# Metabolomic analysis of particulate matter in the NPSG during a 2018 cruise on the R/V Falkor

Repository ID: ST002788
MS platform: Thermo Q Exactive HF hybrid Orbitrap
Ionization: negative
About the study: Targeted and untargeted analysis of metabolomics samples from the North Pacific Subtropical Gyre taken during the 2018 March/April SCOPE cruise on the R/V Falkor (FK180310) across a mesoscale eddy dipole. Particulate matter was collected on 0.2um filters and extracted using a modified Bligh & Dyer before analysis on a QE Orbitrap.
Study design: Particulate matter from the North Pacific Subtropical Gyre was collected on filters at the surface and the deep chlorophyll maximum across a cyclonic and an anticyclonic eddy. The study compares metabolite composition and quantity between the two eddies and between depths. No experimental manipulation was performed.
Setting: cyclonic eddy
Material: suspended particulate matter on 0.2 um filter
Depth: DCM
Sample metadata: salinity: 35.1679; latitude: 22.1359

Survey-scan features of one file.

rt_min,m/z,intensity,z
20.26,121.051,6.8e5,-
20.26,150.066,5.3e5,-
20.26,190.073,2.2e5,-
20.26,84.008,1.8e5,-
20.26,94.913,1.6e5,-
20.26,120.019,1.6e5,-
20.28,354.892,2.7e5,-
20.28,60.974,1.8e5,-
20.28,443.355,1.1e5,-
20.28,184.062,1.1e5,-
20.29,434.844,4.5e5,-
20.29,208.953,2.4e5,-
20.29,590.803,2.1e5,-
20.29,177.946,1.5e5,-
20.31,394.851,5.9e5,-
20.31,171.067,5.4e5,-
20.31,90.009,4.3e5,-
20.31,147.067,4.0e5,-
20.31,119.024,3.2e5,-
20.31,146.035,2.7e5,-
20.31,164.046,2.5e5,-
20.31,185.082,2.1e5,-
20.31,166.061,1.9e5,-
20.31,158.007,1.9e5,-
20.31,135.055,1.9e5,-
20.31,176.046,1.2e5,-
20.32,60.869,6.2e5,-
20.32,93.033,2.8e5,-
20.32,380.890,1.5e5,-
20.34,61.017,3.7e5,-
20.35,133.040,2.4e5,-
20.35,292.906,1.6e5,-
20.35,606.782,1.4e5,-
20.35,191.093,1.2e5,-
20.37,187.062,4.2e5,-
20.37,173.046,3.6e5,-
20.37,162.067,3.5e5,-
20.37,137.035,3.0e5,-
20.37,284.906,1.8e5,-
20.37,220.918,1.7e5,-
20.37,143.070,1.4e5,-
20.38,60.870,5.8e5,-
20.38,352.863,3.5e5,-
20.38,227.365,2.3e5,-
20.38,270.917,1.5e5,-
20.40,310.878,2.1e5,-
20.40,182.923,2.0e5,-
20.40,105.935,9.0e4,-
20.41,378.874,6.3e5,-
20.41,117.018,1.8e5,-
20.41,273.925,1.5e5,-
20.43,180.926,3.7e5,-
20.43,353.896,2.5e5,-
20.43,61.036,2.5e5,-
20.43,74.961,2.2e5,-
20.43,238.913,1.7e5,-
20.44,524.831,6.7e5,-
20.44,286.891,3.5e5,-
20.44,287.924,2.5e5,-
20.44,127.050,1.7e5,-
20.44,84.008,1.4e5,-
20.44,100.039,1.4e5,-
20.44,103.039,9.9e4,-
20.46,246.898,3.5e5,-
20.46,630.795,1.7e5,-
20.47,97.040,4.4e5,-
20.47,69.008,3.6e5,-
20.47,99.019,3.1e5,-
20.47,160.051,3.0e5,-
20.47,113.035,2.6e5,-
20.47,119.024,2.6e5,-
20.47,114.019,2.3e5,-
20.47,140.046,2.3e5,-
20.47,116.024,2.2e5,-
20.47,110.043,2.2e5,-
20.47,123.019,2.1e5,-
20.47,239.930,2.0e5,-
20.49,61.017,5.0e5,-
20.49,90.009,3.0e5,-
20.49,201.077,2.1e5,-
20.52,304.404,4.5e5,-
20.52,500.816,3.8e5,-
20.52,288.887,2.4e5,-
20.52,202.073,2.3e5,-
20.52,60.974,1.8e5,-
20.52,150.030,1.7e5,-
20.52,772.748,1.5e5,-
20.52,191.958,1.4e5,-
20.52,363.895,1.3e5,-
20.52,182.988,1.0e5,-
20.53,258.909,2.8e5,-
20.53,549.817,2.3e5,-
20.53,655.785,2.1e5,-
20.53,727.761,2.0e5,-
20.53,423.867,1.5e5,-
20.55,674.777,3.0e5,-
20.55,780.749,2.4e5,-
20.55,177.946,1.9e5,-
20.55,185.976,1.5e5,-
20.56,178.061,1.5e5,-
20.56,121.028,1.4e5,-
20.56,653.793,1.2e5,-
20.58,60.947,3.4e5,-
20.58,84.008,1.8e5,-
20.58,398.870,1.4e5,-
20.59,337.390,5.6e5,-
20.59,641.824,1.9e5,-
20.59,288.920,1.9e5,-
20.59,199.170,1.7e5,-
20.59,458.827,1.3e5,-
20.61,496.337,4.8e5,-
20.61,304.902,3.8e5,-
20.61,164.046,2.1e5,-
20.61,199.955,1.8e5,-
20.61,172.062,1.5e5,-
20.61,161.082,1.2e5,-
20.62,118.040,5.3e5,-
20.62,419.868,3.0e5,-
20.62,152.046,2.6e5,-
20.64,392.855,2.3e5,-
20.64,622.796,2.1e5,-
20.64,116.024,1.7e5,-
20.64,606.781,1.5e5,-
20.64,173.083,1.5e5,-
20.64,833.728,1.4e5,-
20.65,60.870,6.2e5,-
20.65,376.882,2.3e5,-
20.65,127.039,1.9e5,-
20.68,86.024,5.3e5,-
20.68,67.029,1.8e5,-
20.68,273.925,1.7e5,-
20.68,205.073,1.5e5,-
20.68,94.029,1.4e5,-
20.70,140.046,1.7e5,-
20.71,410.368,5.2e5,-
20.71,780.758,3.2e5,-
20.71,524.868,2.1e5,-
20.71,288.887,1.8e5,-
20.71,402.373,1.7e5,-
20.73,198.078,1.9e5,-
20.73,644.297,1.9e5,-
20.73,525.833,1.5e5,-
20.73,284.906,1.4e5,-
20.74,269.959,5.9e5,-
20.74,354.892,2.9e5,-
20.74,569.814,2.7e5,-
20.75,410.867,5.4e5,-
20.75,549.819,3.7e5,-
20.75,822.754,2.4e5,-
20.75,238.913,1.7e5,-
20.77,458.859,4.6e5,-
20.77,337.889,4.2e5,-
20.77,61.009,2.5e5,-
20.77,82.974,2.4e5,-
20.77,60.974,2.2e5,-
20.77,325.904,2.1e5,-
20.77,121.028,1.7e5,-
20.77,719.096,1.6e5,-
20.78,311.892,6.6e5,-
20.78,390.372,5.3e5,-
20.78,390.870,4.5e5,-
20.78,392.855,2.1e5,-
20.80,443.354,4.6e5,2
20.80,800.771,2.4e5,-
20.80,708.270,2.3e5,-
20.80,403.887,1.7e5,-
20.81,621.794,5.0e5,-
20.81,739.761,3.8e5,-
20.81,576.803,2.8e5,-
20.83,175.062,5.3e5,-
20.83,93.008,4.0e5,-
20.83,168.961,3.1e5,-
20.83,314.918,3.1e5,-
20.83,376.882,3.0e5,-
20.83,161.046,3.0e5,-
20.83,284.408,2.9e5,-
20.83,724.773,2.6e5,-
20.83,144.056,2.6e5,-
20.83,349.884,2.6e5,-
20.83,138.066,2.6e5,-
20.83,164.046,2.4e5,-
20.83,173.046,2.0e5,-
20.83,323.899,1.8e5,-
20.83,134.972,1.4e5,-
20.83,199.955,1.4e5,-
20.84,357.386,5.1e5,-
20.84,674.777,4.3e5,-
20.84,845.225,2.7e5,-
20.84,682.767,1.9e5,-
20.84,113.035,1.8e5,-
20.84,191.958,1.5e5,-
20.86,515.851,5.3e5,-
20.87,357.885,6.3e5,-
20.87,727.779,3.3e5,-
20.87,274.926,2.6e5,-
20.87,792.744,2.3e5,-
20.87,273.925,2.0e5,-
20.87,94.004,1.6e5,-
20.89,420.878,3.0e5,-
20.89,185.975,2.2e5,-
20.89,486.855,2.0e5,-
20.89,270.917,1.9e5,-
20.92,227.363,3.4e5,-
20.92,219.175,2.4e5,-
20.92,458.831,2.1e5,-
20.92,359.892,1.4e5,-
20.93,556.806,4.2e5,-
20.93,780.743,4.0e5,-
20.93,61.027,3.2e5,-
20.93,708.768,1.8e5,-
20.95,60.957,3.5e5,-
20.95,629.784,2.3e5,-
20.95,164.977,1.9e5,-
20.95,569.814,1.7e5,-
20.96,463.351,4.1e5,-
20.96,702.792,2.9e5,-
20.96,855.726,2.7e5,-
20.96,61.036,2.4e5,-
20.98,81.014,1.8e5,-
20.98,449.862,1.7e5,-
20.98,261.918,1.4e5,-
20.98,187.955,1.4e5,-
21.01,284.408,2.3e5,-
21.01,738.112,2.2e5,-
21.01,668.764,2.2e5,-
21.02,470.838,4.4e5,-
21.02,516.832,3.0e5,-
21.02,527.330,2.3e5,-
21.04,187.062,2.6e5,-
21.04,710.119,2.3e5,-
21.04,621.285,2.3e5,-
21.04,177.077,1.9e5,-
21.04,719.096,1.9e5,-
21.04,113.035,1.9e5,-
21.05,443.853,2.4e5,-
21.05,469.858,2.1e5,-
21.05,814.234,2.0e5,-
21.05,375.923,1.6e5,-
21.07,119.024,3.0e5,-
21.07,116.024,2.4e5,-
21.07,196.935,2.0e5,-
21.07,369.386,2.0e5,-
21.08,302.891,4.0e5,-
21.08,674.774,3.6e5,-
21.08,149.046,3.6e5,-
21.08,694.765,3.2e5,-
21.08,124.971,3.1e5,-
21.08,822.754,3.1e5,-
21.08,173.046,2.4e5,-
21.08,164.046,2.1e5,-
21.08,257.930,2.1e5,-
21.08,81.990,1.8e5,-
21.08,139.050,1.6e5,-
21.10,609.791,6.4e5,-
21.10,686.779,5.9e5,-
21.10,523.819,4.4e5,-
21.10,182.931,3.5e5,-
21.10,312.876,1.7e5,-
21.11,780.747,4.6e5,-
21.11,661.453,3.7e5,-
21.11,284.899,2.4e5,-
21.11,376.371,2.2e5,-
21.13,108.019,4.6e5,-
21.13,110.035,4.4e5,-
21.13,111.019,4.0e5,-
21.13,602.305,3.9e5,-
21.13,93.008,3.6e5,-
21.13,177.946,3.4e5,-
21.13,186.078,3.3e5,-
21.13,71.982,2.9e5,-
21.13,69.008,2.6e5,-
21.13,137.035,2.6e5,-
21.13,101.034,1.8e5,-
21.13,146.071,1.7e5,-
21.13,99.044,1.7e5,-
21.14,503.825,5.2e5,-
21.14,621.791,4.1e5,-
21.14,711.433,3.2e5,-
21.14,164.977,2.3e5,-
21.14,569.337,2.3e5,-
21.14,337.906,2.1e5,-
21.14,524.868,1.7e5,-
21.16,185.971,2.8e5,-
21.16,219.175,1.3e5,-
21.17,133.040,2.6e5,-
21.17,243.919,2.4e5,-
21.17,761.752,2.3e5,-
21.17,363.895,2.2e5,-
21.17,419.868,2.2e5,-
21.17,805.739,2.1e5,-
21.17,157.015,1.8e5,-
21.18,376.907,4.3e5,-
21.18,704.765,3.0e5,-
21.18,482.872,2.9e5,-
21.18,376.869,2.3e5,-
21.20,82.974,1.9e5,-
21.21,124.982,5.9e5,-
21.21,688.765,4.1e5,-
21.21,250.940,3.8e5,-
21.21,315.902,3.3e5,-
21.21,443.355,3.2e5,-
21.21,724.086,3.1e5,-
21.21,340.909,2.3e5,-
21.23,461.837,6.4e5,-
21.23,734.736,5.1e5,-
21.23,160.949,4.6e5,-
21.23,832.713,4.0e5,-
21.23,227.362,3.4e5,-
21.23,61.036,3.0e5,-
21.23,314.917,2.8e5,-
21.23,644.299,2.8e5,-
21.23,727.251,2.2e5,-
21.23,750.262,1.9e5,-
21.24,549.319,3.9e5,-
21.24,845.226,3.8e5,2
21.24,116.958,3.7e5,-
21.24,715.755,3.6e5,-
21.24,390.372,3.1e5,2
21.24,527.830,2.8e5,-
21.24,356.375,2.5e5,-
21.24,257.930,2.4e5,-
21.24,143.107,2.3e5,-
21.24,328.898,2.2e5,-
21.24,101.023,1.7e5,-
21.24,349.390,1.6e5,-
21.24,74.961,1.5e5,-
21.24,424.891,1.4e5,-
21.26,420.878,4.6e5,-
21.26,443.853,3.0e5,-
21.26,822.754,2.9e5,-
21.26,335.398,2.6e5,-
21.26,568.304,2.5e5,-
21.26,376.371,1.9e5,-
21.27,682.125,3.2e5,-
21.27,376.882,2.3e5,-
21.29,864.718,5.6e5,-
21.29,203.986,4.5e5,-
21.29,580.814,4.3e5,-
21.29,852.714,4.2e5,-
21.29,794.729,3.3e5,-
21.29,661.787,3.2e5,-
21.29,225.968,2.4e5,-
21.29,838.391,1.9e5,-
21.29,312.876,1.8e5,-
21.30,124.001,6.8e5,-
21.30,246.942,3.1e5,-
21.30,177.947,2.4e5,-
21.30,144.056,2.3e5,-
21.30,227.360,2.2e5,-
21.30,569.814,2.0e5,-
21.32,65.997,6.7e5,-
21.32,171.960,5.0e5,-
21.32,162.066,3.9e5,-
21.32,101.988,3.8e5,-
21.32,504.860,3.1e5,-
21.32,402.373,2.9e5,-
21.32,111.019,2.9e5,-
21.32,216.089,2.8e5,-
21.32,137.035,2.7e5,-
21.32,133.040,1.9e5,-
21.32,189.078,1.6e5,-
21.33,838.057,6.3e5,-
21.33,343.897,6.1e5,-
21.33,792.243,6.1e5,2
21.33,708.270,3.4e5,-
21.33,717.445,3.2e5,-
21.33,661.452,3.2e5,-
21.33,188.057,1.4e5,-
21.35,769.772,6.3e5,-
21.35,662.774,6.1e5,-
21.35,866.716,5.9e5,-
21.35,454.352,5.6e5,-
21.35,710.118,5.2e5,-
21.35,527.330,5.0e5,-
21.35,167.960,4.8e5,-
21.35,171.067,3.8e5,-
21.35,549.817,3.8e5,-
21.35,694.264,3.4e5,2
21.35,507.334,3.3e5,-
21.35,591.316,3.0e5,-
21.35,732.763,2.9e5,-
21.35,119.024,2.3e5,-
21.35,697.280,2.3e5,-
21.35,674.268,2.1e5,-
21.35,487.843,1.9e5,-
21.35,101.034,1.6e5,-
21.35,800.728,1.6e5,-
21.36,557.842,5.7e5,-
21.36,732.429,5.4e5,-
21.36,500.824,5.2e5,-
21.36,60.967,4.9e5,-
21.36,789.739,4.9e5,-
21.36,107.043,4.9e5,-
21.36,270.943,4.6e5,-
21.36,897.706,4.5e5,-
21.36,873.378,4.2e5,-
21.36,727.782,4.2e5,-
21.36,602.805,3.7e5,-
21.36,697.107,3.7e5,-
21.36,782.075,3.0e5,-
